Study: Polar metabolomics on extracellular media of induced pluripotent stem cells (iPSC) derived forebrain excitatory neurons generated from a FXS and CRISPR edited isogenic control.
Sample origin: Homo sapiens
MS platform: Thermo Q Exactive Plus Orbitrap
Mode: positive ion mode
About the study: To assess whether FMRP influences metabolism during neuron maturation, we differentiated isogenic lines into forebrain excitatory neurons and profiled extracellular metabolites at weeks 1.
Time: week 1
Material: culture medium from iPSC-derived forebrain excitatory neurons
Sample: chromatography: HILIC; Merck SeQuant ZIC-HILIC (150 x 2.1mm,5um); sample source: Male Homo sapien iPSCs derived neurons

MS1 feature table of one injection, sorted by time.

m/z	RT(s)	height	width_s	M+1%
111.044	537	3.8e4	68	-
156.102	537	3.8e4	26	-
164.128	537	3.6e4	26	-
240.109	537	3.5e4	12	-
168.102	537	3.4e4	10	-
167.013	538	3.0e4	32	-
159.076	540	2.0e5	15	-
176.103	540	1.4e5	15	-
225.016	540	7.1e4	35	-
266.087	540	6.3e4	9	-
205.971	540	6.0e4	13	-
180.077	540	4.9e4	77	-
194.129	540	3.1e4	13	-
88.087	540	2.9e4	20	-
143.049	540	2.9e4	33	-
179.154	541	2.0e5	73	-
189.994	541	5.3e4	16	-
206.055	543	6.1e4	17	-
138.058	543	5.3e4	15	-
192.102	543	4.0e4	7	-
132.056	543	3.8e4	20	-
205.086	543	3.2e4	23	-
166.134	543	2.5e4	10	-
129.139	544	5.7e4	54	-
164.029	544	4.3e4	36	-
188.130	544	3.0e4	10	-
232.169	544	2.4e4	12	-
137.984	546	9.8e4	29	-
185.077	546	6.6e4	20	-
121.069	546	3.1e4	41	-
179.093	546	2.6e4	12	-
111.092	547	3.8e5	23	-
126.066	547	1.3e5	123	-
251.989	547	8.8e4	28	-
148.133	547	7.2e4	17	-
218.039	547	4.9e4	26	-
150.066	547	4.1e4	19	-
105.074	547	3.4e4	13	-
212.033	547	2.9e4	12	-
171.077	547	2.9e4	7	-
89.060	547	2.6e4	13	-
124.041	549	1.6e5	13	-
219.073	549	4.9e4	23	-
180.138	549	4.8e4	62	-
165.068	549	4.5e4	45	-
135.092	549	4.0e4	36	-
115.050	549	3.8e4	178	-
195.974	550	5.6e4	22	-
234.016	550	4.8e4	22	-
215.158	550	3.1e4	23	-
150.027	550	3.1e4	26	-
227.103	550	3.0e4	17	-
98.985	550	2.1e4	7	-
278.087	552	2.4e5	12	-
318.079	552	8.2e4	12	-
96.958	552	6.3e4	29	-
253.984	552	4.1e4	26	-
154.061	552	4.0e4	26	-
184.097	552	3.1e4	7	-
193.108	552	2.8e4	10	-
142.098	552	2.7e4	15	-
135.081	552	2.6e4	17	-
296.097	553	3.8e5	15	12
144.928	553	6.6e4	26	-
340.061	553	5.9e4	13	-
260.076	553	5.8e4	10	-
140.021	553	4.3e4	35	-
276.119	553	4.1e4	9	-
320.034	553	4.1e4	16	-
107.049	553	2.7e4	13	-
202.922	554	9.3e4	22	-
120.972	554	7.2e4	17	-
240.108	554	3.7e4	15	-
131.082	554	3.3e4	99	-
124.112	554	2.4e4	7	-
162.929	556	6.7e4	25	-
136.950	556	6.0e4	23	-
106.053	556	4.2e4	60	-
235.996	556	4.2e4	25	-
235.050	556	2.7e4	26	-
234.918	556	2.6e4	12	-
147.055	556	2.5e4	13	-
121.065	556	2.1e4	13	-
192.032	557	2.9e5	23	-
186.944	557	8.4e4	22	-
298.052	557	7.9e4	19	-
289.976	557	3.3e4	13	-
118.073	557	3.1e4	15	-
220.919	557	3.0e4	7	-
254.021	557	2.8e4	13	-
118.123	557	2.2e4	10	-
257.978	557	2.0e4	7	-
100.112	559	3.1e5	29	-
146.027	559	1.5e5	23	-
122.006	559	8.9e4	28	-
187.108	559	2.5e4	31	-
197.008	560	6.6e4	28	-
155.982	560	6.5e4	28	-
171.959	560	3.9e4	23	-
118.092	560	3.8e4	9	-
204.087	560	2.7e4	20	-
288.979	560	2.2e4	9	-
161.096	562	8.4e4	36	-
83.086	562	3.8e4	80	-
195.113	562	3.8e4	9	-
275.091	562	2.8e4	19	-
118.099	562	2.8e4	16	-
171.138	563	3.7e4	25	-
283.165	563	3.5e4	26	-
100.023	563	3.1e4	16	-
179.093	563	2.9e4	10	-
116.002	563	2.8e4	26	-
157.170	563	2.6e4	10	-
170.065	563	2.2e4	9	-
97.992	565	4.0e5	87	-
394.145	565	2.1e5	13	15
416.127	565	7.7e4	12	-
326.280	565	3.3e4	23	-
212.087	566	3.6e4	17	-
103.055	566	2.9e4	31	-
168.066	566	2.1e4	7	-
323.108	568	1.9e5	19	-
260.983	568	3.5e4	10	-
279.101	568	3.0e4	39	-
254.979	568	2.8e4	9	-
116.062	568	2.6e4	17	-
88.087	569	3.5e4	19	-
239.001	569	3.4e4	9	-
235.984	569	3.3e4	6	-
134.081	569	3.3e4	52	-
183.113	569	2.7e4	12	-
83.050	569	2.3e4	16	-
263.013	570	1.5e5	12	-
110.068	570	6.3e4	31	-
284.995	570	6.0e4	15	-
280.040	570	5.6e4	31	-
315.050	570	4.6e4	31	-
109.040	570	4.0e4	55	-
169.142	570	3.7e4	29	-
234.054	570	3.3e4	26	-
457.043	572	2.8e4	10	-
105.070	572	2.4e4	7	-
490.048	572	2.3e4	10	-
74.061	573	3.1e5	25	-
249.045	573	1.7e5	15	-
221.074	573	3.5e4	38	-
183.078	573	3.0e4	22	-
232.997	575	4.9e4	28	-
140.002	575	3.8e4	33	-
312.026	575	2.7e4	10	-
235.180	575	2.4e4	17	-
455.038	576	2.4e5	28	-
331.147	576	1.1e5	12	-
428.021	576	5.6e4	31	-
179.030	576	3.8e4	32	-
865.091	576	3.8e4	17	-
134.118	576	3.3e4	60	-
194.137	576	2.9e4	41	-
156.061	576	2.6e4	32	-
108.056	578	6.1e4	87	-
188.130	578	2.9e4	13	-
190.071	578	2.8e4	13	-
309.165	579	3.8e5	12	15
97.040	579	1.1e5	122	-
127.050	579	9.2e4	120	-
434.046	579	8.1e4	23	-
221.003	579	4.9e4	31	-
192.102	579	2.8e4	51	-
162.102	579	2.7e4	48	-
427.039	581	3.7e5	22	17
449.021	581	2.7e5	25	13
134.071	581	1.8e5	36	-
291.155	581	1.8e5	12	-
168.077	581	1.2e5	26	-
118.082	581	1.1e5	67	-
198.025	581	9.7e4	35	-
466.994	581	5.9e4	17	-
643.062	581	5.5e4	22	-
671.062	581	5.4e4	23	-
456.042	581	5.2e4	20	-
258.046	581	4.6e4	25	-
261.121	581	4.3e4	28	-
140.986	581	3.9e4	32	-
627.086	581	3.7e4	15	-
167.081	581	3.4e4	44	-
124.059	581	3.3e4	48	-
174.149	581	2.9e4	32	-
95.086	581	2.3e4	16	-
411.062	582	3.6e5	19	24
100.112	582	3.4e5	49	-
93.045	582	3.3e5	17	-
74.061	582	3.2e5	54	-
649.068	582	1.3e5	22	-
332.108	582	1.3e5	15	-
166.097	582	1.1e5	29	-
171.088	582	8.5e4	32	-
148.087	582	8.4e4	28	-
274.023	582	8.2e4	36	-
254.987	582	6.4e4	31	-
217.154	582	5.2e4	17	-
156.096	582	5.2e4	35	-
295.150	582	4.5e4	10	-
142.026	582	4.5e4	15	-
173.129	582	3.8e4	71	-
75.094	582	3.6e4	64	-
171.076	582	3.6e4	23	-
169.072	582	3.1e4	44	-
215.094	582	2.8e4	31	-
142.098	582	2.6e4	17	-
190.097	584	1.7e5	23	-
156.071	584	1.6e5	42	-
351.040	584	9.2e4	15	-
450.101	584	6.8e4	31	-
122.060	584	6.7e4	41	-
217.032	584	5.2e4	16	-
182.081	584	5.1e4	32	-
150.091	584	4.9e4	28	-
112.040	584	4.2e4	35	-
217.019	584	4.0e4	33	-
118.093	584	3.9e4	32	-
280.162	584	3.2e4	25	-
118.123	584	3.2e4	9	-
225.123	584	3.1e4	15	-
119.093	584	2.9e4	23	-
154.061	584	2.8e4	6	-
162.091	584	2.6e4	12	-
188.082	585	5.0e4	22	-
150.066	585	3.9e4	36	-
659.029	585	3.3e4	17	-
433.044	586	3.2e5	25	-
218.125	586	1.1e5	15	-
665.046	586	9.3e4	25	-
111.069	586	7.9e4	15	-
165.051	586	7.2e4	33	-
650.071	586	5.5e4	19	-
470.143	586	4.9e4	12	-
195.113	586	4.4e4	28	-
201.160	586	4.1e4	48	-
178.097	586	3.9e4	28	-
156.102	586	3.8e4	33	-
859.077	586	3.7e4	16	-
209.128	586	3.6e4	41	-
881.068	586	3.3e4	17	-
118.074	586	3.1e4	13	-
121.084	586	3.1e4	28	-
240.108	586	3.0e4	12	-
146.060	586	3.0e4	36	-
175.098	586	2.9e4	52	-
119.049	586	2.7e4	12	-
212.106	588	4.3e4	28	-
406.039	588	2.4e4	12	-
139.988	589	6.5e4	54	-
123.092	589	4.3e4	35	-
192.077	589	4.1e4	25	-
169.142	589	3.5e4	28	-
168.065	589	2.9e4	28	-
118.099	589	2.8e4	23	-
170.065	591	3.9e4	23	-
124.112	591	3.4e4	10	-
238.144	591	3.3e4	17	-
234.054	591	3.3e4	15	-
264.071	591	2.6e4	9	-
282.082	592	1.0e5	12	-
435.041	592	5.5e4	25	-
204.066	592	3.9e4	16	-
279.093	592	3.7e4	81	-
168.102	592	3.6e4	60	-
199.108	592	2.8e4	23	-
201.160	595	3.9e4	162	-
113.035	595	3.6e4	7	-
326.280	595	2.6e4	12	-
128.144	595	2.2e4	7	-
220.007	597	3.5e4	12	-
143.040	597	3.1e4	13	-
244.066	597	2.7e4	7	-
178.059	598	4.1e5	19	-
239.001	598	4.8e4	17	-
74.100	598	4.8e4	12	-
276.961	598	4.0e4	10	-
243.033	598	3.4e4	9	-
154.050	598	3.3e4	35	-
260.044	598	2.6e4	9	-
235.984	598	2.5e4	7	-
260.983	600	4.4e4	12	-
206.067	600	4.2e4	76	-
212.212	600	3.4e4	28	-
203.184	600	2.5e4	61	-
120.093	600	2.2e4	12	-
104.103	601	3.5e5	10	-
445.165	601	7.0e4	17	-
183.078	601	3.7e4	13	-
178.035	601	3.6e4	63	-
220.097	601	2.5e4	10	-
144.927	602	8.2e4	57	-
221.074	604	4.0e4	109	-
154.948	604	2.2e4	7	-
104.115	605	1.1e5	13	-
119.086	605	1.1e5	168	-
212.033	605	3.7e4	54	-
205.086	605	3.7e4	16	-
219.073	605	3.4e4	25	-
188.129	605	2.9e4	26	-
224.114	605	2.5e4	13	-
118.075	605	2.4e4	10	-
122.006	607	1.5e5	57	-
251.989	607	7.7e4	35	-
89.060	607	3.6e4	54	-
133.097	607	3.3e4	58	-
194.940	607	2.8e4	42	-
162.091	607	2.7e4	14	-
96.958	608	1.0e5	57	-
203.956	608	5.9e4	51	-
140.021	608	4.9e4	55	-
211.952	608	4.0e4	19	-
100.025	608	3.2e4	61	-
105.104	610	3.5e5	16	-
137.984	610	1.4e5	60	-
162.929	610	1.1e5	54	-
181.031	610	5.8e4	13	-
171.959	610	4.7e4	58	-
254.175	610	4.0e4	71	-
283.165	610	3.9e4	25	-
187.108	610	2.8e4	14	-
194.137	610	2.6e4	9	-
200.041	611	1.1e5	29	-
104.142	611	8.6e4	17	-
195.974	611	8.5e4	55	-
260.912	611	5.1e4	45	-
234.918	611	5.0e4	52	-
204.066	611	3.1e4	10	-
104.626	611	2.5e4	13	-
311.269	611	2.4e4	16	-
104.113	613	1.6e5	13	-
104.119	613	1.6e5	22	-
104.073	613	1.4e5	14	-
182.085	613	1.1e5	10	-
291.155	613	7.7e4	12	-
118.090	613	7.3e4	22	-
331.147	613	4.6e4	14	-
129.139	613	4.1e4	70	-
275.091	613	3.9e4	49	-
252.144	613	3.7e4	45	-
236.164	613	3.5e4	92	-
171.138	613	3.3e4	23	-
179.118	613	3.0e4	19	-
118.123	613	3.0e4	6	-
104.112	614	2.9e5	14	-
265.139	614	4.6e4	17	-
135.077	614	2.8e4	19	-
85.051	614	2.3e4	10	-
75.100	615	3.4e5	157	-
221.186	615	1.8e5	19	18
205.118	615	4.9e4	22	-
130.098	615	4.7e4	28	-
174.149	615	4.5e4	45	-
152.107	615	3.5e4	7	-
84.064	615	2.2e4	10	-
309.165	617	2.0e5	14	-
202.922	617	1.3e5	54	-
351.151	617	5.2e4	9	-
180.138	617	3.8e4	84	-
163.098	618	1.0e5	22	-
155.982	618	6.7e4	55	-
156.981	618	5.1e4	99	-
239.932	618	3.7e4	16	-
188.941	618	3.0e4	17	-
143.011	618	2.5e4	28	-
171.117	618	2.5e4	15	-
238.898	618	2.5e4	15	-
84.056	618	2.3e4	20	-
81.045	620	3.0e5	36	-
139.098	620	1.8e5	22	-
145.051	620	1.4e5	19	-
201.973	620	5.2e4	49	-
123.092	620	5.0e4	26	-
220.920	620	4.5e4	54	-
175.090	620	3.6e4	14	-
182.092	620	3.2e4	93	-
123.068	621	6.6e4	15	-
182.081	621	3.1e4	20	-
427.095	623	1.1e5	13	-
268.111	623	7.6e4	26	-
198.906	623	3.1e4	32	-
186.944	624	1.5e5	54	-
206.025	624	4.4e4	54	-
199.015	624	3.8e4	138	-
94.046	624	3.6e4	22	-
300.645	624	3.3e4	15	-
449.077	624	3.0e4	12	-
219.989	624	3.0e4	35	-
170.129	624	2.9e4	20	-
238.180	624	2.7e4	95	-
147.065	624	2.3e4	10	-
105.070	624	2.0e4	9	-
223.954	626	5.1e4	51	-
123.069	626	4.6e4	19	-
261.946	626	4.0e4	29	-
218.039	626	3.8e4	45	-
113.030	626	3.0e4	19	-
150.091	626	2.8e4	12	-
